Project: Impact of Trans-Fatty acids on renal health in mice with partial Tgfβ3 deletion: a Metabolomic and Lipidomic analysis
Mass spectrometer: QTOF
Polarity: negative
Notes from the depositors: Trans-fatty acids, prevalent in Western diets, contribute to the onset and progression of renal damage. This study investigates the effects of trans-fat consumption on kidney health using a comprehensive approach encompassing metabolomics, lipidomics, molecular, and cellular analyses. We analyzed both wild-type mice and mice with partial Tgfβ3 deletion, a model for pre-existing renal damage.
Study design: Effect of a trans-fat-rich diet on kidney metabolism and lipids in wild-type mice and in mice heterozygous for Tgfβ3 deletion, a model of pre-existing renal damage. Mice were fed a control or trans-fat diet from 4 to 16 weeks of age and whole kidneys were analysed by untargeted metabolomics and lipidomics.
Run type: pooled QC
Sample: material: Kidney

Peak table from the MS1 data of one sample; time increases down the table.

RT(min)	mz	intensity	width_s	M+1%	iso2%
16.52	730.573	1.3e3	41	-	-
16.54	846.666	3.1e3	14	59	-
16.54	150.962	1.1e3	24	-	-
16.56	924.590	2.2e3	47	56	-
16.57	964.461	2.4e3	17	-	-
16.57	954.509	1.5e3	22	68	-
16.57	937.478	1.4e3	26	-	-
16.59	880.510	1.7e3	17	-	-
16.59	1032.449	1.2e3	20	69	-
16.59	130.943	1.1e3	5	-	-
16.59	889.474	9.7e2	20	-	-
16.61	188.948	1.1e3	35	-	-
16.61	890.479	1.0e3	21	-	-
16.62	270.971	2.5e3	212	-	-
16.62	887.538	2.4e3	16	-	-
16.62	990.708	2.2e3	15	62	-
16.62	852.655	1.9e3	12	-	-
16.62	962.140	1.7e3	124	-	-
16.62	881.498	1.3e3	18	58	-
16.62	965.467	1.2e3	13	89	-
16.64	963.457	1.6e3	17	-	-
16.64	236.949	1.1e3	34	-	-
16.64	948.494	1.1e3	19	-	-
16.66	740.368	1.4e3	14	-	-
16.66	933.468	1.1e3	26	-	-
16.66	888.467	1.0e3	33	-	-
16.67	703.475	1.4e3	14	-	-
16.67	749.401	1.2e3	13	-	-
16.69	729.474	2.3e3	18	-	-
16.69	842.618	1.3e3	64	-	-
16.69	750.397	1.2e3	13	-	-
16.71	874.591	3.5e3	37	-	-
16.71	875.605	1.9e3	14	-	-
16.71	825.548	1.1e3	29	-	-
16.72	728.555	3.4e3	31	37	-
16.72	738.370	1.6e3	16	-	-
16.72	868.608	1.3e3	38	-	-
16.72	117.931	9.9e2	84	-	-
16.72	949.593	9.6e2	41	-	-
16.74	841.615	3.2e3	66	-	-
16.74	748.398	2.5e3	16	-	-
16.74	926.576	1.3e3	36	-	-
16.76	844.646	3.1e3	12	49	-
16.76	798.645	1.4e3	14	48	-
16.76	810.446	1.1e3	17	-	-
16.76	730.477	1.1e3	13	-	-
16.76	908.595	9.9e2	28	-	-
16.79	751.494	1.9e3	16	43	-
16.79	878.513	1.3e3	44	-	-
16.79	754.563	1.2e3	48	-	-
16.79	786.431	1.1e3	22	-	-
16.81	688.588	2.2e3	19	57	-
16.81	1033.723	2.2e3	14	-	-
16.81	1168.792	1.0e3	8	-	-
16.82	790.383	3.8e3	21	47	27
16.82	794.463	2.5e3	17	50	-
16.82	765.513	2.3e3	20	-	-
16.82	986.713	1.5e3	11	-	-
16.84	800.558	1.7e3	27	-	-
16.84	1024.661	1.5e3	14	59	-
16.84	872.681	1.4e3	21	-	-
16.84	442.973	1.2e3	167	-	-
16.84	781.495	1.2e3	20	71	-
16.84	158.939	1.2e3	36	-	-
16.84	373.046	1.1e3	13	-	-
16.84	845.550	9.9e2	28	-	-
16.86	1032.719	3.5e3	13	-	-
16.86	785.437	1.4e3	22	-	-
16.87	877.679	1.2e3	12	-	-
16.87	804.492	1.2e3	17	-	-
16.87	933.601	1.0e3	49	-	-
16.89	930.584	1.0e3	20	-	-
16.91	835.618	2.4e3	42	-	-
16.91	777.488	1.4e3	19	57	-
16.91	1010.552	1.1e3	40	-	-
16.92	803.489	2.5e3	15	-	-
16.92	876.677	2.3e3	14	-	-
16.92	737.491	2.2e3	11	47	-
16.92	932.598	2.1e3	32	-	-
16.92	832.442	1.8e3	17	65	-
16.94	967.103	1.6e3	116	-	-
16.94	812.385	1.4e3	21	-	-
16.96	822.414	2.1e3	21	60	-
16.96	1178.778	1.3e3	14	78	-
16.96	814.383	1.1e3	13	-	-
16.97	901.596	2.9e3	35	-	-
16.97	1024.171	1.2e3	214	-	-
16.99	965.616	1.2e3	28	74	-
17.01	888.119	1.2e3	467	79	-
17.01	142.993	1.1e3	29	-	-
17.02	866.622	3.0e3	87	-	-
17.02	968.578	1.9e3	43	-	-
17.02	801.562	1.1e3	29	-	-
17.04	828.094	2.6e3	251	-	-
17.04	772.581	1.6e3	36	-	-
17.04	1009.553	1.5e3	31	-	-
17.06	754.076	2.7e3	257	-	-
17.06	974.567	1.5e3	37	90	-
17.06	225.005	1.1e3	11	-	-
17.06	814.102	1.0e3	54	79	-
17.07	860.544	1.0e3	31	-	-
17.09	1036.156	2.3e3	180	84	-
17.11	770.569	3.6e3	23	49	-
17.12	281.008	3.7e3	93	-	-
17.12	702.544	2.8e3	20	47	-
17.12	968.101	1.8e3	117	66	-
17.14	816.611	3.2e3	53	-	-
17.14	966.099	2.5e3	12	-	-
17.14	255.010	1.5e3	71	-	-
17.14	902.600	1.1e3	42	-	-
17.16	1198.803	1.6e3	11	74	-
17.16	886.550	1.0e3	9	-	-
17.17	969.581	1.0e3	38	-	-
17.19	1038.153	1.9e3	189	-	-
17.19	740.083	1.1e3	59	-	-
17.19	202.929	1.1e3	151	-	-
17.21	381.233	1.1e3	40	-	-
17.21	704.557	1.0e3	16	-	-
17.22	961.605	1.1e3	19	-	-
17.22	86.954	1.0e3	89	-	-
17.22	226.998	9.6e2	9	-	-
17.24	847.653	2.2e3	30	54	-
17.24	741.510	1.9e3	16	53	-
17.24	1069.634	1.1e3	10	88	-
17.24	527.447	1.1e3	19	-	-
17.26	895.624	1.8e3	16	56	-
17.26	1084.711	1.8e3	11	67	-
17.27	960.602	1.8e3	21	-	-
17.27	727.494	1.4e3	16	-	-
17.27	991.633	1.0e3	41	75	-
17.27	970.718	1.0e3	10	-	-
17.29	760.434	2.5e3	16	44	44
17.31	923.646	3.8e3	40	-	-
17.31	770.464	2.4e3	14	44	-
17.31	685.562	1.4e3	28	-	-
17.31	150.962	1.2e3	56	-	-
17.31	1001.587	1.1e3	50	-	-
17.31	860.680	9.9e2	21	-	-
17.31	281.985	9.8e2	9	-	-
17.32	181.926	1.9e3	260	-	-
17.36	166.994	1.1e3	57	-	-
17.36	449.972	1.0e3	32	-	-
17.39	844.547	2.2e3	20	54	-
17.39	1023.177	1.5e3	179	-	-
17.41	170.871	9.7e2	10	-	-
17.42	756.075	1.4e3	408	54	-
17.44	252.997	1.8e3	241	-	-
17.44	1028.123	1.6e3	55	-	-
17.44	166.866	1.5e3	292	-	-
17.44	1000.583	1.2e3	44	-	-
17.44	877.690	1.1e3	28	-	-
17.46	829.095	1.7e3	245	-	-
17.46	814.566	1.5e3	37	-	-
17.46	207.973	1.0e3	49	-	-
17.49	98.938	1.4e3	175	-	-
17.49	198.892	9.9e2	29	-	-
17.51	924.648	2.6e3	38	40	-
17.51	521.993	1.4e3	55	-	-
17.51	1027.127	1.1e3	56	-	-
17.51	123.005	1.0e3	12	-	-
17.52	224.965	2.3e3	200	-	-
17.52	1041.126	1.9e3	58	100	-
17.52	386.982	1.1e3	15	-	-
17.52	1030.115	1.0e3	19	-	-
17.54	375.951	2.7e3	31	-	-
17.54	608.037	1.5e3	108	-	-
17.54	670.029	1.2e3	50	64	-
17.56	753.478	3.8e3	12	47	-
17.56	355.029	3.7e3	54	30	-
17.56	681.579	2.6e3	11	-	-
17.56	654.559	1.9e3	13	49	49
17.56	748.526	1.4e3	31	63	-
17.56	330.953	1.1e3	18	-	-
17.56	666.065	9.7e2	63	-	-
17.57	680.057	3.0e3	399	-	-
17.57	732.575	1.5e3	14	-	-
17.57	746.526	1.3e3	12	-	-
17.57	618.583	1.1e3	10	-	-
17.57	1102.141	1.1e3	30	-	-
17.57	818.068	1.1e3	55	-	-
17.57	523.988	9.9e2	9	-	-
17.59	1026.129	1.5e3	60	-	-
17.59	1043.120	1.5e3	174	-	-
17.59	1029.122	1.2e3	20	-	-
17.59	430.008	1.1e3	56	-	-
17.59	892.087	1.0e3	113	-	-
17.61	374.955	1.6e3	32	-	-
17.61	1022.176	1.6e3	192	-	-
17.61	956.609	1.4e3	19	71	-
17.62	606.039	3.6e3	113	59	-
17.62	796.555	1.5e3	20	-	-
17.62	329.029	1.4e3	54	-	-
17.62	894.083	1.0e3	53	-	-
17.64	254.936	3.1e3	61	-	-
17.64	890.689	2.9e3	11	54	-
17.64	845.685	1.9e3	13	-	-
17.64	596.011	1.3e3	52	-	-
17.64	256.935	1.2e3	54	-	-
17.64	744.048	1.2e3	48	65	-
17.64	296.992	1.0e3	32	-	-
17.66	328.957	2.2e3	52	-	-
17.66	803.505	1.3e3	13	-	-
17.66	301.932	1.0e3	49	-	-
17.66	465.920	9.9e2	14	-	-
17.66	672.026	9.9e2	18	-	-
17.67	848.429	3.5e3	10	59	52
17.67	684.615	3.3e3	12	40	-
17.67	858.458	2.9e3	11	53	-
17.67	838.401	2.6e3	9	55	77
17.67	829.504	2.6e3	10	48	29
17.67	844.479	1.1e3	10	-	-
17.67	1100.143	1.0e3	27	-	-
17.69	882.617	3.8e3	111	65	-
17.71	876.623	3.6e3	13	55	32
17.71	199.900	2.4e3	304	-	-
17.71	1039.153	1.1e3	193	-	-
17.71	92.902	9.6e2	14	-	-
17.72	1040.127	2.1e3	191	-	-
17.72	236.950	1.2e3	38	-	-
17.72	737.592	1.1e3	23	-	-
17.72	1101.143	9.8e2	31	-	-
17.76	786.449	3.0e3	17	46	39
17.76	796.478	2.4e3	19	-	-
17.76	1070.702	1.7e3	15	66	-
17.76	846.560	1.2e3	19	-	-
17.77	1180.793	2.3e3	10	72	-
17.77	110.981	1.1e3	24	-	-
17.79	768.536	1.4e3	17	-	-
17.79	344.863	1.1e3	21	-	-
17.81	845.666	1.6e3	23	-	-
17.81	150.009	1.1e3	8	-	-
17.81	149.908	1.1e3	5	-	-
17.81	652.588	1.1e3	10	-	-
17.82	707.594	3.3e3	11	48	-
17.82	680.575	2.8e3	13	-	-
17.82	758.590	1.9e3	14	64	-
17.82	797.483	1.3e3	19	-	-
17.82	644.598	1.1e3	14	-	-
17.84	753.506	2.3e3	17	45	-
17.84	426.968	2.0e3	29	-	-
17.84	194.923	9.9e2	17	-	-
17.86	844.669	3.8e3	36	-	-
17.86	777.511	2.2e3	14	54	-
17.86	848.509	1.3e3	12	-	-
17.86	838.479	1.1e3	13	-	-
17.86	787.526	1.1e3	23	-	-
17.86	822.433	9.9e2	15	-	-
17.87	689.535	1.5e3	13	-	-
17.87	679.506	1.4e3	13	-	-
17.87	494.969	1.2e3	279	-	-
17.87	144.959	1.0e3	24	-	-
17.87	888.462	9.6e2	6	-	-
17.89	772.542	2.0e3	18	59	-
17.91	836.464	1.8e3	17	-	-
17.91	431.977	9.9e2	20	-	-
17.92	793.614	1.8e3	56	-	-
17.92	241.058	1.3e3	145	-	-
17.92	911.647	1.1e3	34	-	-
17.92	832.462	1.0e3	9	-	-
17.96	710.630	2.7e3	13	61	-
17.96	1035.618	1.2e3	34	-	-
17.96	442.973	1.1e3	29	-	-
17.97	792.610	3.4e3	54	-	-
17.97	1052.149	3.4e3	182	-	-
17.97	863.685	1.7e3	26	-	-
17.97	531.969	1.1e3	21	-	-
17.97	772.640	1.0e3	25	-	-
17.97	278.987	1.0e3	15	-	-
17.99	780.584	2.1e3	49	44	-
17.99	842.669	1.0e3	10	-	-
18.01	967.633	3.1e3	26	56	-
18.01	976.584	2.5e3	30	-	-
18.01	962.606	1.8e3	20	46	-
18.02	805.577	1.2e3	8	-	-
18.04	874.697	3.6e3	14	-	-
18.04	754.575	2.1e3	28	50	-
18.04	243.890	1.6e3	245	-	-
18.06	1053.149	2.4e3	163	-	-
18.06	999.571	1.2e3	29	-	-
18.07	977.588	2.3e3	31	58	-
18.07	867.629	1.6e3	109	-	-
18.07	821.629	1.3e3	29	67	62
18.09	901.654	1.5e3	52	-	-
18.09	772.581	1.2e3	26	66	-
18.11	974.619	2.1e3	19	63	-
18.11	771.637	1.6e3	26	-	-
18.11	682.056	1.4e3	277	-	-
18.11	840.604	1.2e3	41	-	-
18.11	892.088	1.1e3	175	-	-
18.11	355.987	1.1e3	48	-	-
18.11	1044.571	9.7e2	22	-	-
18.12	1051.151	3.7e3	165	-	-
18.12	805.584	1.1e3	62	-	-
18.12	188.948	1.0e3	49	-	-
18.16	1027.127	1.1e3	153	-	-
18.16	444.019	9.9e2	22	-	-
18.19	236.949	1.0e3	26	-	-
18.22	884.629	9.9e2	80	-	-
18.24	608.038	1.5e3	292	-	-
18.24	150.962	1.1e3	34	-	-
18.26	265.972	2.4e3	450	-	-
18.26	872.681	2.2e3	14	62	-
18.27	766.401	1.5e3	14	-	-
18.27	768.398	1.3e3	14	-	-
18.27	826.677	1.1e3	12	-	-
18.29	776.429	2.3e3	13	51	43
18.29	1054.147	1.4e3	164	-	-
18.32	767.492	1.1e3	6	-	-
18.34	1028.123	1.3e3	202	-	-
18.34	168.990	1.1e3	25	-	-
18.36	835.624	1.0e3	42	-	-
18.37	807.520	3.0e3	12	67	-
18.37	836.473	2.7e3	14	58	-
18.37	812.465	1.4e3	13	50	-
18.37	170.871	1.1e3	12	-	-
18.39	816.416	3.7e3	12	50	69
18.39	182.898	1.2e3	20	-	-
18.39	782.519	9.9e2	13	-	-
18.41	818.068	1.2e3	218	-	-
18.41	698.630	1.1e3	19	-	-
18.42	822.494	1.0e3	12	-	-
18.44	683.594	2.7e3	10	-	-
18.44	734.591	1.4e3	9	-	-
18.44	818.630	1.2e3	52	-	-
18.44	834.524	1.1e3	73	-	-
18.44	833.510	9.8e2	9	-	-
18.46	748.539	1.4e3	13	55	100
18.46	620.598	1.3e3	11	-	-
18.47	656.575	2.0e3	11	49	-
18.47	1044.118	1.2e3	180	-	-
18.51	96.939	1.5e3	75	-	-
18.51	430.008	1.2e3	55	-	-
18.51	110.981	1.2e3	113	-	-
18.52	1110.174	1.9e3	167	-	-
18.52	850.444	1.2e3	9	-	-
18.52	1052.691	1.2e3	22	68	-
18.52	189.932	1.1e3	27	-	-
18.52	123.878	1.0e3	18	-	-
18.54	835.678	1.0e3	19	-	-
18.54	198.892	9.9e2	45	-	-
18.56	681.058	1.9e3	225	-	-
18.56	1113.170	1.2e3	175	-	-
18.56	99.945	1.2e3	9	-	-
18.56	121.030	9.6e2	15	-	-
18.57	958.621	1.2e3	19	-	-
18.61	1002.597	2.2e3	59	-	-
18.61	910.644	1.2e3	5	-	-
18.62	834.674	3.1e3	22	-	-
18.62	988.621	1.4e3	65	-	-
18.62	166.994	1.1e3	47	-	-
18.62	1005.607	1.1e3	66	-	-
18.64	797.654	1.4e3	60	60	-
18.64	1025.586	1.2e3	64	63	-
18.66	1003.602	2.3e3	60	-	-
18.66	987.631	1.0e3	52	-	-
18.66	955.603	1.0e3	7	-	-
18.69	710.614	1.6e3	10	-	-
18.71	682.591	3.0e3	10	-	-
18.71	684.593	1.6e3	15	-	-
18.71	774.554	1.5e3	12	58	-
18.71	646.614	1.3e3	13	-	-
18.72	993.648	2.9e3	55	55	28
18.72	924.673	1.6e3	14	-	-
18.72	760.607	1.3e3	12	65	-
18.72	1061.635	1.0e3	60	-	-
18.74	812.474	1.9e3	14	53	-
18.74	757.517	1.1e3	14	-	-
18.76	802.445	3.3e3	15	-	-
18.76	804.445	1.5e3	12	-	-
18.76	848.651	1.1e3	55	-	-
18.77	792.416	2.5e3	17	58	70
18.77	201.896	1.2e3	259	-	-
18.79	861.684	1.0e3	16	-	-
18.81	533.021	2.3e3	286	-	-
18.81	803.448	1.9e3	14	-	-
18.86	198.892	1.2e3	9	-	-
18.87	878.704	1.9e3	40	36	-
18.87	848.667	9.7e2	15	-	-
18.89	668.618	1.8e3	9	62	-
18.89	1104.136	1.2e3	149	-	-
18.89	98.938	1.0e3	34	-	-
18.92	413.001	1.6e3	292	-	-
18.94	877.700	3.5e3	38	-	-
18.94	1111.175	1.9e3	172	-	-
18.96	913.662	2.2e3	43	-	-
18.96	175.961	9.6e2	13	-	-
18.97	860.636	1.5e3	13	-	-
18.97	920.648	1.2e3	19	-	-
18.97	255.940	9.9e2	6	-	-
18.99	1101.145	1.8e3	134	-	-
19.01	762.584	1.4e3	12	-	-
19.01	914.665	1.3e3	40	-	-
19.01	756.590	1.1e3	26	-	-
19.02	774.556	2.2e3	12	53	92
19.02	771.483	1.7e3	13	54	74
19.02	1098.189	1.3e3	173	68	-
19.02	952.107	1.2e3	268	-	-
19.02	790.546	1.0e3	18	-	-
19.04	760.607	2.1e3	12	55	-
19.04	859.524	1.4e3	10	60	-
